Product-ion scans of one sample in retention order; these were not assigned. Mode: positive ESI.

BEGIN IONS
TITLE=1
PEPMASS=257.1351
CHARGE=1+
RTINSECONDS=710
214.110 100
186.197 47
215.089 15
187.082 5
240.109 4
END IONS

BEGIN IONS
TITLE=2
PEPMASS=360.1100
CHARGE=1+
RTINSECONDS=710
342.103 100
270.077 84
257.090 71
299.084 56
341.155 44
317.119 41
243.109 41
324.113 34
244.066 29
332.154 27
300.070 22
316.145 20
290.144 17
257.941 16
331.137 15
313.194 13
269.175 13
245.093 12
312.062 10
315.135 10
281.067 10
282.070 10
271.013 9
324.945 9
227.207 8
343.084 8
230.112 8
318.077 8
273.074 6
314.218 6
259.105 6
288.997 5
253.088 5
285.078 5
261.066 5
291.235 4
END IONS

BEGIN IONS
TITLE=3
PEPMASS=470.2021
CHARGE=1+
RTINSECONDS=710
399.135 100
452.109 21
400.104 17
356.107 12
451.212 12
453.093 11
441.168 8
442.166 8
443.239 7
398.464 5
339.143 4
425.021 4
424.186 4
353.149 4
440.314 3
END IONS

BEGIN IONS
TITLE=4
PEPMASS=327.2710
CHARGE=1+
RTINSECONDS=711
127.108 100
109.078 15
281.200 13
299.168 8
207.977 7
134.042 6
280.030 6
310.104 6
298.039 5
227.994 5
309.110 4
311.070 4
271.938 4
300.261 3
END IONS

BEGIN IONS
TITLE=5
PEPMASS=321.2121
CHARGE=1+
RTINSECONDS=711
275.180 100
128.072 87
303.148 71
208.110 36
276.178 15
304.121 9
129.051 6
257.117 6
208.992 5
100.063 4
166.088 4
END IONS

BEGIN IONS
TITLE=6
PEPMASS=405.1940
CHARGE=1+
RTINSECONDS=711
357.163 100
387.132 83
359.187 23
388.044 16
377.052 13
386.097 13
275.198 11
292.007 9
358.028 9
375.146 8
305.163 8
389.962 7
331.205 6
395.121 6
376.088 5
361.111 5
360.236 5
378.212 5
278.213 4
212.213 4
248.003 3
368.131 3
314.281 3
END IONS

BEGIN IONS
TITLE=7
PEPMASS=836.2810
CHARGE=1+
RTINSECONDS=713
399.184 100
666.333 72
456.175 58
721.226 29
400.120 25
667.288 18
286.106 18
551.183 15
457.237 10
703.256 8
722.243 8
818.339 8
723.260 7
664.314 7
739.451 7
295.969 6
352.859 5
381.056 5
438.236 4
693.449 4
341.127 4
312.231 4
363.263 4
800.268 4
665.438 3
END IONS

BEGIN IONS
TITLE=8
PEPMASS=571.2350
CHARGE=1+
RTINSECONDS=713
553.203 100
496.178 50
535.295 34
543.346 29
497.073 14
507.217 13
525.193 10
536.232 10
554.112 8
450.268 7
468.287 7
458.119 6
508.346 6
544.289 6
286.159 5
353.161 4
456.085 4
526.127 4
474.148 3
END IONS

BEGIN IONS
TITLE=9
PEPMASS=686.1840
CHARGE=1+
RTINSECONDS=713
667.290 100
668.182 93
669.208 80
571.031 28
649.289 25
620.230 24
659.185 24
641.102 23
650.134 22
671.036 21
651.119 21
598.329 18
611.141 16
554.236 16
676.684 16
515.294 16
555.115 15
657.095 15
658.130 15
677.868 14
595.716 13
529.229 13
587.154 13
572.182 12
637.251 12
476.385 11
540.063 11
577.657 11
429.892 11
640.127 11
652.209 11
586.172 10
656.108 9
519.408 9
543.024 9
530.032 8
END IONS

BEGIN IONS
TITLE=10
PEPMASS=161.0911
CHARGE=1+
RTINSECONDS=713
131.046 100
104.081 54
133.060 53
131.884 16
68.003 12
119.016 11
118.135 11
149.188 8
143.091 7
105.099 7
119.955 6
106.103 5
144.062 4
92.127 4
77.948 3
93.921 3
134.008 3
END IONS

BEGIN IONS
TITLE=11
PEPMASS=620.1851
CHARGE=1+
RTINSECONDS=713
601.260 100
602.251 70
592.290 65
591.208 47
582.988 33
575.306 31
507.343 27
578.039 24
395.388 23
607.428 18
552.535 18
565.474 16
489.135 16
574.143 16
576.078 15
557.188 15
603.239 15
558.999 14
584.002 14
546.280 13
339.010 13
523.181 13
530.181 12
392.036 12
187.123 12
548.049 11
438.515 11
605.985 11
277.229 10
563.221 10
612.819 10
554.180 9
593.144 9
488.335 9
524.178 9
587.254 9
END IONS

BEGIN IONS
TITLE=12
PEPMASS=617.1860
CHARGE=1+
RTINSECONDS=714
599.202 100
600.245 64
581.288 50
590.352 34
574.112 34
504.298 27
588.118 24
569.290 23
486.281 20
589.260 19
598.125 19
518.845 18
458.016 18
570.414 17
582.170 16
452.949 16
470.297 16
551.565 14
349.954 14
503.387 13
575.332 13
420.940 13
529.138 13
539.372 12
407.312 12
443.986 11
401.124 11
317.028 11
434.186 10
571.916 10
316.079 9
404.098 9
554.073 9
460.516 9
212.103 8
553.305 8
END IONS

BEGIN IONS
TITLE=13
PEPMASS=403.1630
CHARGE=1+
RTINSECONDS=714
246.121 100
300.199 28
328.157 22
385.157 18
218.137 16
247.064 16
375.139 15
384.156 14
374.151 11
386.188 9
329.127 8
357.154 8
358.085 7
301.175 7
376.137 7
356.108 6
272.145 4
359.149 4
204.111 4
361.156 4
342.134 4
304.123 3
373.190 3
313.136 3
360.209 3
346.191 3
END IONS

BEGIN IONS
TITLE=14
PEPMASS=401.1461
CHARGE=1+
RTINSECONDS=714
373.182 100
383.128 85
384.151 52
355.163 35
374.116 34
313.091 29
357.220 27
358.151 20
356.033 17
365.080 16
359.083 12
339.014 11
270.201 11
338.249 11
342.184 10
295.144 10
384.960 10
300.199 9
271.095 9
341.368 8
290.063 8
236.102 7
314.007 7
246.170 7
258.226 6
360.098 6
316.016 6
243.068 6
324.049 6
335.277 6
326.088 6
211.097 6
244.267 6
298.351 6
288.085 5
257.229 5
END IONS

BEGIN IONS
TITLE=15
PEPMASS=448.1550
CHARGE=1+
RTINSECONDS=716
429.190 100
430.149 79
378.109 56
405.167 31
291.087 25
431.049 17
406.169 13
387.134 13
403.159 9
334.123 9
379.099 8
377.042 8
333.127 8
404.154 8
402.173 7
244.001 7
307.090 7
308.081 6
360.140 6
335.132 6
361.177 5
359.250 5
309.074 5
419.108 5
292.292 4
420.114 4
290.071 4
412.048 4
388.108 4
262.873 3
END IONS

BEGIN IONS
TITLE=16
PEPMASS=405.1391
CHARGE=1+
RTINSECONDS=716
387.181 100
291.104 36
388.137 36
359.096 17
334.126 11
292.132 7
358.098 6
263.134 6
290.120 4
335.078 4
309.124 4
360.068 4
END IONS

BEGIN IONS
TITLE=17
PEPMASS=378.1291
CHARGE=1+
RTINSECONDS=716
360.061 100
307.163 72
243.028 64
244.050 60
334.122 38
361.053 28
201.021 16
173.051 15
359.085 12
335.065 10
245.081 9
308.029 6
246.211 5
316.890 4
333.202 3
318.114 3
END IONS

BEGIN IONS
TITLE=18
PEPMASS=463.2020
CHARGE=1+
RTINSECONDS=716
445.173 100
446.141 80
417.158 39
435.159 29
316.170 25
348.139 21
390.153 18
418.156 17
447.135 16
298.125 14
357.145 13
444.110 13
434.187 8
436.166 8
299.086 8
391.194 7
400.152 7
201.079 6
399.123 6
317.106 6
349.170 5
332.270 5
373.210 5
427.068 5
416.156 5
166.013 4
358.122 4
419.228 4
270.136 3
426.104 3
END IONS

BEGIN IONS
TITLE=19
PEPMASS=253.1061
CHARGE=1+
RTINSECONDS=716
166.087 100
207.127 54
235.108 17
167.044 9
236.148 4
END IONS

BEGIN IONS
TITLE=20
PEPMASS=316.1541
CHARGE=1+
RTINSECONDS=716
229.159 100
298.140 94
299.099 68
271.149 64
288.165 57
270.139 30
201.153 12
300.067 11
230.079 8
289.124 5
END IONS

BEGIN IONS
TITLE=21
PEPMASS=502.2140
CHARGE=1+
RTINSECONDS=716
484.260 100
474.172 83
483.196 80
485.107 71
459.184 69
457.144 35
458.051 29
466.289 26
473.205 24
475.055 23
279.223 20
431.151 20
387.082 19
405.347 18
389.070 18
318.155 14
454.394 14
386.240 13
342.983 12
453.232 12
401.263 12
441.117 11
456.111 11
372.130 11
436.214 11
455.164 11
465.105 11
357.186 11
344.162 11
369.178 11
421.150 10
385.332 10
351.369 9
382.270 9
442.122 9
390.126 9
END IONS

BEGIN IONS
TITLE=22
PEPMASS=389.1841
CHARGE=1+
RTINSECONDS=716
361.205 100
318.114 99
362.142 25
294.192 23
319.037 20
205.125 19
276.167 19
372.031 11
185.124 11
360.114 9
371.085 8
273.118 7
237.084 6
287.226 6
170.998 6
177.114 6
261.115 6
344.224 6
219.142 5
277.102 5
319.929 4
358.095 4
206.124 4
END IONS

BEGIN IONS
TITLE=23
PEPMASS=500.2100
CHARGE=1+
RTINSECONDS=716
482.147 100
483.168 54
472.197 51
464.206 35
473.249 31
454.135 28
456.141 24
457.082 18
370.062 14
470.180 13
385.312 13
387.052 13
359.078 12
386.278 10
428.292 10
369.230 10
454.919 10
356.075 9
258.264 8
407.807 8
458.992 7
434.164 7
440.222 7
491.097 7
297.269 6
450.260 6
484.026 6
411.094 6
404.119 6
425.931 6
474.235 6
337.294 6
409.429 6
445.376 5
383.069 5
206.157 5
END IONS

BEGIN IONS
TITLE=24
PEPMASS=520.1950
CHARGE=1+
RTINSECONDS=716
454.205 100
484.215 27
502.221 18
503.223 10
493.240 10
501.217 9
405.176 8
492.222 6
387.220 5
376.180 4
406.103 4
388.234 3
466.275 3
455.078 3
END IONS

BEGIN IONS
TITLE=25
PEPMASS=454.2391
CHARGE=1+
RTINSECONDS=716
339.147 100
340.106 20
311.151 15
312.178 6
END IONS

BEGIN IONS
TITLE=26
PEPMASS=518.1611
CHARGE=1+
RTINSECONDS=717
500.144 100
501.180 87
458.115 78
490.106 45
491.276 40
374.034 35
470.273 34
482.157 32
375.012 32
502.018 23
483.101 20
444.037 19
485.826 19
405.035 19
474.028 18
473.196 18
387.228 18
254.054 17
357.121 17
452.173 16
385.329 16
421.201 15
461.400 15
345.249 15
392.104 14
404.239 14
420.249 14
331.243 13
317.108 13
359.106 13
457.281 13
409.098 12
360.440 12
453.068 12
440.017 12
333.010 11
END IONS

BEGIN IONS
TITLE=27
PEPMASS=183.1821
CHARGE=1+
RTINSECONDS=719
155.110 100
138.149 92
127.114 13
156.109 8
70.059 5
139.148 5
END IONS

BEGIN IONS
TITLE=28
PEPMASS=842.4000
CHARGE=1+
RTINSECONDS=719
824.377 100
825.365 33
814.427 27
815.403 13
729.370 13
714.342 11
797.391 7
715.360 5
730.342 5
627.310 5
771.341 4
711.412 4
431.239 4
673.225 4
740.284 4
601.244 4
772.399 3
628.349 3
559.298 3
412.303 3
654.406 3
END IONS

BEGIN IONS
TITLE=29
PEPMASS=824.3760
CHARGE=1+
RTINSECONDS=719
807.380 100
796.373 81
506.169 79
797.339 68
609.312 68
637.311 68
806.367 67
711.304 62
566.321 54
490.165 52
507.201 39
753.361 37
750.565 35
666.253 33
610.344 32
638.294 31
449.139 28
722.306 26
619.361 23
422.194 22
712.335 22
696.478 22
491.230 20
547.302 19
739.447 18
583.384 17
509.352 16
535.222 16
420.987 16
623.060 16
677.223 15
505.188 14
788.639 14
683.139 13
654.298 13
781.415 13
END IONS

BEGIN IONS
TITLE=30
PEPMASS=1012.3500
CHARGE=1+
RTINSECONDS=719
994.319 100
995.262 74
993.308 70
976.445 35
824.601 22
936.364 22
968.344 19
954.414 17
996.366 16
868.701 15
826.212 15
985.412 15
980.345 14
941.842 14
977.174 14
891.094 14
885.111 13
700.770 13
825.455 12
884.299 12
947.833 12
897.308 12
915.731 12
776.926 11
463.075 11
982.381 11
790.432 10
753.209 10
711.340 10
922.166 10
940.241 10
865.352 10
602.143 10
930.190 10
569.200 10
975.466 10
END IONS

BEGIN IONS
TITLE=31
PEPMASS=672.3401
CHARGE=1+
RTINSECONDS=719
654.325 100
644.313 57
655.319 24
559.297 20
645.320 15
601.312 11
488.177 7
627.280 5
457.240 5
431.215 5
502.269 4
525.252 3
570.212 3
541.161 3
318.112 3
560.259 3
615.296 3
END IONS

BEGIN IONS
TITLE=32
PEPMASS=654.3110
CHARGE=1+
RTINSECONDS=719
636.300 100
506.240 84
507.203 68
626.306 60
637.222 60
449.113 50
496.128 47
396.166 43
377.149 38
467.308 37
524.190 36
368.184 30
523.182 28
541.221 24
453.237 20
583.126 18
468.248 18
308.069 17
431.185 17
627.232 17
421.081 16
555.195 16
188.110 16
397.326 16
625.277 15
611.272 14
569.315 14
542.211 14
584.296 14
609.314 13
470.261 12
450.312 11
479.273 11
282.998 11
207.224 11
619.242 10
END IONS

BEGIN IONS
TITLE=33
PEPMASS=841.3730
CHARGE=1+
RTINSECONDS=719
823.480 100
824.307 95
822.405 56
813.425 53
654.202 38
652.832 34
806.376 31
831.553 27
797.278 24
814.452 24
812.322 23
776.154 20
783.209 19
727.070 18
804.393 17
796.471 17
825.578 17
774.263 17
726.251 17
710.149 15
766.360 15
695.136 14
696.826 13
713.275 13
616.281 13
572.939 12
747.605 12
655.091 12
805.269 12
793.975 11
815.451 11
286.087 10
694.311 10
655.745 10
541.189 10
722.139 10
END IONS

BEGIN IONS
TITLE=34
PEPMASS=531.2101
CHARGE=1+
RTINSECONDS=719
513.148 100
514.252 81
503.115 41
486.150 34
504.258 30
291.108 30
401.030 18
485.117 18
400.060 15
385.196 15
389.152 14
495.301 14
446.202 13
415.109 12
496.190 12
487.363 12
471.148 11
467.080 11
515.128 11
477.206 10
457.213 10
388.117 10
460.131 9
417.139 9
434.126 9
247.141 9
488.172 8
384.177 8
339.001 8
390.202 7
459.245 7
465.249 7
444.162 7
194.119 7
318.023 7
322.029 7
END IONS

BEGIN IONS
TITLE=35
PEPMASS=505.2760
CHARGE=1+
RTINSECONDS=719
436.284 100
477.211 67
437.248 40
420.112 36
486.251 35
488.212 29
434.107 19
390.789 19
365.248 16
471.181 15
346.958 15
487.024 14
435.134 14
364.205 14
460.141 13
475.275 13
458.265 11
407.111 11
238.209 11
341.114 10
362.414 10
281.254 10
461.097 10
306.140 9
178.908 9
343.135 9
431.140 9
278.089 8
462.147 8
282.189 7
419.129 7
414.086 7
489.090 7
226.968 7
398.129 7
405.121 6
END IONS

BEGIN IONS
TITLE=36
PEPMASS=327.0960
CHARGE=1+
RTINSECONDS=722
309.054 100
310.032 27
299.122 3
END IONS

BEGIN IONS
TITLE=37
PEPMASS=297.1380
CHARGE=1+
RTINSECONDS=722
186.147 100
269.145 90
279.109 71
212.043 68
229.025 64
184.156 40
251.119 25
280.209 22
229.923 18
256.127 13
253.150 13
252.052 12
270.226 12
198.045 9
226.083 9
241.086 9
255.043 7
268.077 7
200.100 7
151.151 6
250.083 6
178.044 6
158.058 5
212.953 5
163.940 5
130.030 5
240.077 5
254.046 4
145.945 4
245.158 4
169.996 3
190.140 3
176.070 3
201.910 3
185.203 3
162.017 3
END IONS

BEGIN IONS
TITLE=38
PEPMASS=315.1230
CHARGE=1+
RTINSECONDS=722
297.125 100
251.088 44
285.191 20
298.015 18
286.203 12
154.085 10
251.980 10
287.227 10
226.193 9
161.991 7
242.047 6
194.038 6
269.086 5
244.204 5
270.126 4
271.285 3
154.968 3
279.863 3
259.974 3
END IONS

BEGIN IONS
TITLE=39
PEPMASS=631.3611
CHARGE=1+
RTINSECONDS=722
614.161 100
613.364 92
612.304 91
622.647 83
607.765 50
623.260 34
598.970 34
587.336 24
602.630 23
570.133 20
572.429 19
584.375 18
615.446 18
505.368 18
608.731 17
604.310 16
595.116 16
499.169 15
618.123 15
599.898 15
590.161 14
585.180 14
422.002 14
605.273 14
518.145 14
593.958 13
596.099 13
517.081 13
535.235 12
565.036 12
486.391 12
475.182 10
603.318 10
582.513 10
336.218 10
601.277 10
END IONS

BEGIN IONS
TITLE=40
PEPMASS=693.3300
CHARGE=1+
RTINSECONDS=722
675.264 100
674.270 34
649.317 30
657.337 25
665.208 24
664.314 24
676.171 21
605.324 18
656.219 17
235.008 17
504.861 17
647.308 16
397.184 16
666.414 15
618.225 13
543.132 13
485.946 12
449.099 11
525.277 11
367.072 11
591.293 11
265.251 11
520.285 10
648.278 10
547.248 10
568.051 10
353.191 9
499.328 9
470.449 9
615.074 9
631.184 9
309.034 9
455.263 8
477.387 8
622.245 8
559.129 8
END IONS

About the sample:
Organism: Trichophyton erinacei
Instrument: Orbitrap Fusion
Material: culture broth extract
Strain: IMI 101051
Extract: HP-20 resin, acetone eluate
Medium: Sabouraud dextrose broth
Project: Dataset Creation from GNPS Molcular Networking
